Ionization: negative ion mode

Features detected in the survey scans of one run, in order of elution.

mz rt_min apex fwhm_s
169.881 9.36 5.1e0 5
206.976 9.37 3.2e1 9
172.866 9.37 9.3e0 4
188.856 9.37 6.1e0 5
237.113 9.39 1.1e1 5
125.930 9.39 2.7e1 9
114.936 9.39 1.6e1 4
118.934 9.39 1.1e1 4
103.922 9.40 1.9e1 4
112.988 9.40 8.1e0 5
180.899 9.40 5.1e0 5
100.936 9.41 4.5e1 21
438.098 9.42 1.1e1 5
395.245 9.42 9.1e0 4
173.877 9.43 2.2e1 3
135.907 9.43 9.1e0 3
127.931 9.43 6.1e0 2
123.908 9.44 4.1e0 4
126.942 9.45 6.1e0 4
143.994 9.45 5.2e0 5
144.926 9.46 3.3e1 7
118.926 9.46 6.1e0 5
112.984 9.48 5.1e0 3
225.896 9.48 5.1e0 5
236.108 9.49 3.8e1 8
134.898 9.49 1.1e1 3
263.870 9.49 7.4e0 3
136.900 9.49 7.1e0 5
293.178 9.50 1.8e1 5
530.078 9.50 8.1e0 4
368.979 9.50 4.6e1 17
134.989 9.50 1.9e1 5
168.990 9.50 1.1e1 5
172.865 9.51 1.2e1 7
126.936 9.51 8.7e0 4
127.955 9.52 4.1e0 4
146.937 9.54 1.8e1 5
262.860 9.54 1.8e1 5
103.918 9.54 1.6e1 4
235.928 9.54 1.1e1 4
